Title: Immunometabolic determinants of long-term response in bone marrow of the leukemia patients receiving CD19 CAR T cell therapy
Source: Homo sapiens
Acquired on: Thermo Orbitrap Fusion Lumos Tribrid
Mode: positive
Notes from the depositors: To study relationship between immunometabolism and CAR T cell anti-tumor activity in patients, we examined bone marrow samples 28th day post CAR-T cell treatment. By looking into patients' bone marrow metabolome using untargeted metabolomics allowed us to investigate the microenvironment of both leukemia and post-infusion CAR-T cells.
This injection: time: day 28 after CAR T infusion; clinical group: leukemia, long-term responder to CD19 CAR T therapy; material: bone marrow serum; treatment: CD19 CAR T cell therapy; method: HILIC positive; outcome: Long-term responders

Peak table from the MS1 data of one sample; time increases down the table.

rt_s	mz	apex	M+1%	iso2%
102	250.0252	1.6e5	-	-
103	264.1751	2.9e5	-	-
103	271.0144	2.4e5	-	-
103	219.1745	2.3e5	-	-
104	742.5734	1.9e5	-	-
104	379.1747	2.0e5	-	-
105	170.1175	5.5e5	-	-
105	103.1311	1.6e5	-	-
105	137.0709	8.8e5	-	-
105	766.5735	3.0e5	-	-
105	290.2691	2.2e5	-	-
105	163.0866	1.6e5	-	-
106	207.1492	1.1e6	12	-
106	102.1277	1.4e6	-	-
107	459.2799	1.4e6	28	-
107	481.2619	3.6e5	-	-
107	120.0444	2.7e5	-	-
107	207.1239	2.5e5	-	-
107	497.2355	2.2e5	-	-
107	221.1369	2.0e5	-	-
107	391.1668	1.9e5	-	-
107	154.1226	1.6e5	-	-
108	186.0583	2.5e5	-	-
108	287.1100	1.8e5	-	-
108	525.2874	2.1e5	-	-
108	214.1436	2.1e5	-	-
108	415.2120	1.6e5	-	-
109	171.0553	1.8e5	-	-
109	101.0597	1.6e5	-	-
109	769.5911	1.6e5	-	-
109	291.1454	8.3e5	-	-
109	115.0502	2.0e5	-	-
110	764.5224	1.9e5	-	-
110	503.3059	4.7e5	37	-
111	446.1809	2.3e5	-	-
111	124.0869	1.4e6	9	-
111	264.1758	3.2e5	-	-
111	402.2640	1.7e5	-	-
111	111.0804	1.5e5	-	-
112	178.2872	1.0e6	-	-
112	427.3606	1.6e5	-	-
113	157.0760	9.6e5	-	-
113	268.9985	4.6e5	-	-
113	186.9953	3.5e5	-	-
113	158.9639	2.2e5	-	-
113	600.2936	1.7e5	-	-
113	350.3268	1.5e5	-	-
113	352.3060	2.6e5	-	-
113	789.6138	1.8e5	-	-
113	180.1019	1.8e5	-	-
113	547.3325	1.8e5	-	-
114	762.5900	7.4e5	25	-
114	601.3014	4.7e5	38	-
114	203.0815	3.3e5	-	-
114	416.2644	3.1e5	-	-
114	97.0648	2.9e5	-	-
114	354.3367	2.1e5	-	-
114	299.1620	1.9e5	-	-
114	315.1703	1.8e5	-	-
114	747.5713	1.6e5	-	-
114	124.0869	1.6e6	-	-
114	114.0913	1.1e6	-	-
114	772.5837	3.7e5	55	-
114	305.2688	2.5e5	-	-
115	243.1829	4.7e5	44	-
115	485.3582	4.2e5	28	-
115	218.1541	2.7e5	-	-
115	294.2064	1.9e5	-	-
116	105.0699	2.0e5	-	-
116	310.2013	1.9e5	-	-
116	166.0863	1.5e5	-	-
116	126.1364	7.9e5	-	-
117	130.1590	9.0e5	12	-
117	376.2329	3.3e5	-	-
117	608.3853	1.2e6	25	-
117	84.2852	5.1e5	-	-
117	178.0863	2.4e5	-	-
117	84.3969	1.9e5	-	-
118	114.0913	8.9e5	-	-
118	234.1492	2.2e5	-	-
119	83.0603	1.4e6	-	-
119	329.1495	2.1e5	-	-
119	131.0684	1.8e5	-	-
119	300.1344	1.5e6	-	-
119	107.0491	1.0e6	10	-
119	484.2540	6.1e5	-	-
119	286.0979	2.5e5	-	-
119	191.1543	2.3e5	-	-
119	79.0416	1.9e5	-	-
120	174.0788	4.1e5	-	-
120	219.0765	3.8e5	-	-
120	744.5532	3.6e5	58	-
120	174.1489	3.0e5	-	-
120	264.1757	2.9e5	-	-
120	172.0870	2.8e5	-	-
120	84.0808	1.9e5	-	-
120	367.2378	1.8e5	-	-
120	123.1168	1.8e5	-	-
120	360.2380	1.7e5	-	-
120	102.1277	1.4e6	-	-
120	258.0656	7.0e5	-	-
120	746.5673	2.8e5	-	-
120	289.0969	2.5e5	-	-
120	174.0550	1.8e5	-	-
121	108.0443	2.8e5	-	-
121	175.0342	2.0e5	-	-
121	191.0815	1.2e6	-	-
121	107.0491	1.0e6	-	-
121	136.0392	5.5e5	-	-
121	464.1814	3.2e5	37	-
121	292.1183	2.5e5	-	-
121	233.0923	1.8e5	-	-
121	199.1804	1.6e5	-	-
121	311.1854	1.5e5	-	-
121	195.1379	1.5e5	-	-
122	732.5531	1.4e6	48	24
122	652.4111	4.2e5	37	-
122	389.1959	3.0e5	-	-
122	371.1851	2.4e5	-	-
122	137.0961	1.7e5	-	-
122	214.9874	1.6e5	-	-
122	135.0805	1.6e5	-	-
122	283.0786	1.9e5	-	-
123	137.0709	1.0e6	-	-
123	664.4568	2.4e5	-	-
123	412.3214	2.1e5	-	-
123	680.4800	1.6e5	-	-
124	295.1373	2.8e5	-	-
124	332.1491	1.6e5	-	-
125	377.1664	1.3e6	-	-
125	160.0968	3.5e5	-	-
125	395.2063	3.4e5	-	-
125	298.0971	3.3e5	-	-
125	731.5412	3.0e5	-	-
125	235.1943	2.7e5	-	-
125	335.2794	2.2e5	-	-
125	485.2574	2.1e5	-	-
125	97.0760	7.7e5	-	-
125	183.1129	7.6e5	-	-
125	124.0757	2.5e5	-	-
125	136.0618	2.4e5	-	-
125	192.1747	2.1e5	-	-
125	216.0769	1.6e5	-	-
126	279.0935	3.8e5	-	-
126	121.1012	1.8e5	-	-
126	264.1380	1.6e5	-	-
127	96.0443	1.7e6	-	-
127	283.1078	4.4e5	-	-
127	301.1379	2.7e5	-	-
127	583.2549	2.4e5	-	-
127	86.0600	6.0e5	-	-
127	706.5374	2.3e5	-	-
127	250.0935	1.7e5	-	-
127	413.2168	1.6e5	-	-
127	436.2695	1.6e5	-	-
128	308.2797	2.1e5	-	-
128	461.2071	2.0e5	-	-
128	102.1277	1.4e6	-	-
128	132.0444	6.7e5	-	-
128	158.0600	5.3e5	-	-
128	438.3788	3.1e5	-	-
128	264.1741	2.9e5	-	-
128	150.0994	1.8e5	-	-
129	252.1789	4.4e5	-	-
129	176.0900	3.8e5	-	-
129	138.0743	1.5e5	-	-
129	83.0603	1.2e6	-	-
129	124.0869	8.3e5	-	-
129	232.9983	2.7e5	-	-
129	393.2273	1.7e5	-	-
129	116.1070	1.6e5	-	-
130	402.0565	2.0e5	-	-
131	174.1489	2.6e5	-	-
131	107.0491	1.2e6	-	-
131	137.0709	1.1e6	-	-
131	161.0709	2.8e5	-	-
131	135.0440	2.5e5	-	-
131	277.1546	2.4e5	-	-
131	357.2061	1.7e5	-	-
132	114.0913	1.0e6	-	-
132	129.0658	2.6e5	-	-
132	102.0549	1.9e5	-	-
132	180.1019	1.6e5	-	-
132	189.1274	1.5e5	-	-
132	178.2882	9.9e5	-	-
132	220.1333	8.8e5	-	-
132	170.0712	7.7e5	-	-
132	256.3000	3.3e5	-	-
132	210.0091	2.2e5	-	-
132	120.0808	1.8e5	-	-
133	147.0764	8.4e5	-	-
133	276.0978	6.6e5	22	-
133	281.1393	1.7e5	-	-
133	124.0869	1.5e6	-	-
133	86.0600	9.1e5	-	-
133	495.3276	2.2e5	-	-
133	534.2577	2.1e5	-	-
134	137.0709	1.1e6	-	-
134	97.0760	8.5e5	-	-
134	111.0553	4.3e5	-	-
134	157.0607	3.6e5	-	-
134	277.0779	1.7e5	-	-
135	255.1128	5.3e5	-	-
135	172.1332	2.6e5	-	-
135	213.1134	2.4e5	-	-
135	235.1946	2.0e5	-	-
135	84.0444	1.7e5	-	-
135	584.2611	1.7e5	-	-
135	221.1367	1.6e5	-	-
135	228.1960	1.4e6	-	-
135	99.0553	4.6e5	-	-
136	113.0597	4.7e5	-	-
136	276.1957	2.7e5	-	-
136	81.0699	2.3e5	-	-
136	211.1693	1.6e5	-	-
136	124.0869	1.7e6	-	-
136	150.0583	5.2e5	-	-
136	196.1444	2.5e5	-	-
136	208.1543	1.9e5	-	-
136	151.0616	1.7e5	-	-
137	198.1852	3.3e5	-	-
137	202.0863	1.6e5	-	-
138	109.0760	1.9e5	-	-
139	178.2893	9.4e5	-	-
139	104.1070	8.2e5	-	-
139	86.0964	7.8e5	-	-
139	160.9649	3.0e5	-	-
139	219.0897	1.5e5	-	-
140	137.0790	2.0e5	-	-
140	368.3157	1.6e5	-	-
140	290.0315	1.5e6	-	-
140	229.9989	4.1e5	-	-
140	233.9935	3.3e5	-	-
140	191.1431	2.1e5	-	-
140	225.1347	2.0e5	-	-
140	367.2378	1.8e5	-	-
141	150.0583	4.7e5	-	-
141	491.2831	2.0e5	-	-
141	97.0760	8.7e5	-	-
141	116.0706	2.8e5	-	-
143	146.0794	3.5e5	-	-
143	211.0044	1.9e5	-	-
144	217.1048	5.9e5	-	-
144	121.0720	4.2e5	-	-
144	261.1310	3.5e5	-	-
144	246.1524	2.4e5	-	-
145	271.0255	8.1e5	11	-
145	362.1574	3.3e5	-	-
145	300.2173	1.6e5	-	-
145	203.0620	4.6e5	-	-
145	291.0323	2.3e5	-	-
145	165.9828	2.2e5	-	-
145	330.2639	1.9e5	-	-
146	178.2897	5.8e5	-	-
146	156.1131	5.0e5	-	-
146	147.0634	2.9e5	-	-
146	311.1856	1.8e5	-	-
147	173.1325	2.7e5	-	-
147	248.0095	2.2e5	-	-
147	242.2116	1.9e5	-	-
147	282.2793	1.5e5	-	-
147	97.0760	9.0e5	-	-
147	338.3418	6.3e5	30	-
147	285.1234	3.7e5	-	-
147	156.1383	3.1e5	-	-
147	212.1645	2.8e5	-	-
148	253.1046	9.2e5	-	-
148	302.1501	7.8e5	-	-
148	168.9825	2.3e5	-	-
148	272.1502	2.0e5	-	-
148	113.0345	1.8e5	-	-
148	124.0869	1.6e6	-	-
148	518.3225	3.5e5	-	-
148	578.2545	1.6e5	-	-
149	148.0393	7.4e5	-	-
149	219.0571	5.3e5	-	-
151	228.0198	4.3e5	-	-
151	336.3262	3.3e5	-	-
151	289.2569	3.0e5	-	-
151	680.4799	1.7e5	-	-
151	290.2691	1.7e5	-	-
151	266.1386	1.3e6	-	-
151	258.2065	3.6e5	-	-
151	152.0706	2.4e5	-	-
151	142.1226	1.9e5	-	-
151	396.3471	1.8e5	-	-
151	303.1536	1.6e5	-	-
152	226.1803	1.6e6	-	-
152	294.1339	1.4e6	-	-
152	173.0710	1.3e6	-	-
152	147.0553	1.2e6	-	-
152	114.0913	1.0e6	-	-
152	222.1126	4.0e5	-	-
152	113.0458	2.0e5	-	-
152	296.1317	1.7e5	-	-
152	208.9987	1.7e5	-	-
152	413.2169	1.6e5	-	-
152	381.1711	1.6e5	-	-
152	124.0869	1.8e6	-	-
152	137.0709	1.0e6	-	-
152	262.1440	6.6e5	-	-
152	352.3210	5.0e5	-	-
152	575.2556	2.4e5	-	-
152	396.1990	2.1e5	-	-
152	403.1363	1.9e5	-	-
152	109.0648	1.8e5	-	-
152	214.1437	1.7e5	-	-
153	280.1366	6.1e5	31	14
153	338.1576	3.8e5	-	-
153	250.0253	3.6e5	-	-
154	229.0038	1.2e6	-	-
154	285.0945	1.0e6	-	-
154	266.1655	9.3e5	-	-
154	244.1908	9.1e5	-	-
154	97.0396	3.1e5	-	-
154	229.1993	2.6e5	-	-
154	301.0895	2.1e5	-	-
154	264.1381	1.9e5	-	-
154	254.0177	1.7e5	-	-
154	107.0491	1.3e6	-	-
154	81.0447	5.6e5	-	-
154	270.1028	5.1e5	-	-
154	253.0205	5.1e5	-	-
154	350.1576	4.0e5	-	-
154	211.9931	2.8e5	-	-
154	227.1836	2.6e5	-	-
154	267.0837	2.5e5	-	-
154	241.0933	2.3e5	-	-
154	186.1125	2.2e5	-	-
154	537.1913	2.1e5	-	-
154	506.2745	1.8e5	-	-
154	263.1475	1.7e5	-	-
155	248.1282	3.7e5	-	-
155	265.1565	2.9e5	-	-
155	247.0883	1.9e5	-	-
155	234.0874	1.6e5	-	-
155	137.0708	8.7e5	-	-
155	128.1069	5.1e5	-	-
155	271.0143	3.6e5	-	-
156	124.0869	1.7e6	9	8
156	264.1464	3.8e5	-	-
156	272.1857	2.2e5	-	-
156	137.0790	1.9e5	-	-
156	102.1277	1.9e6	-	-
156	107.0491	1.3e6	-	-
156	380.1679	5.7e5	-	-
156	663.4535	4.9e5	-	-
156	264.1429	4.5e5	-	-
156	178.2906	3.6e5	-	-
156	130.0862	2.4e5	-	-
156	250.1439	1.8e5	-	-
156	163.1481	1.8e5	-	-
157	139.1229	5.7e5	-	-
157	176.0900	2.4e5	-	-
157	144.0655	2.1e5	-	-
158	158.9640	2.0e5	-	-
158	152.0473	1.9e5	-	-
158	482.3242	2.3e5	-	-
159	139.0502	3.8e5	-	-
159	790.5738	2.8e5	-	-
159	207.1240	2.2e5	-	-
159	198.1488	2.0e5	-	-
159	162.0549	2.5e5	-	-
160	107.0491	1.2e6	-	-
160	175.0502	5.3e5	-	-
160	121.0647	4.4e5	-	-
160	121.0396	2.7e5	-	-
160	468.3084	1.7e5	-	-
160	792.5896	5.7e5	-	-
160	363.1802	1.9e5	-	-
160	115.0753	1.7e5	-	-
161	161.0920	3.3e5	-	-
161	267.1422	2.6e5	-	-
161	174.0744	2.2e5	-	-
162	114.0913	1.1e6	-	-
162	793.5931	3.5e5	-	-
162	313.1183	1.8e5	-	-
162	791.5771	1.6e5	-	-
163	249.1599	3.3e5	-	-
164	169.0971	1.7e5	-	-
164	107.0491	1.5e6	-	-
164	268.9985	3.0e5	-	-
165	124.0869	1.6e6	-	-
165	133.0760	1.7e5	-	-
165	167.0928	1.6e5	-	-
166	766.5739	1.2e6	49	-
166	245.0954	1.7e5	-	-
166	102.1277	1.8e6	-	-
166	192.1594	1.1e6	-	-
168	178.2899	9.2e5	-	-
169	794.6051	1.4e6	49	25
170	83.0603	1.9e6	-	-
170	228.2324	3.2e5	-	-
170	75.0998	1.8e5	-	-
170	468.3893	1.6e5	-	-
170	107.0491	1.6e6	-	-
170	161.0444	1.7e5	-	-
172	178.2891	9.8e5	-	-
172	214.9874	1.5e5	-	-
172	107.0491	1.8e6	-	-
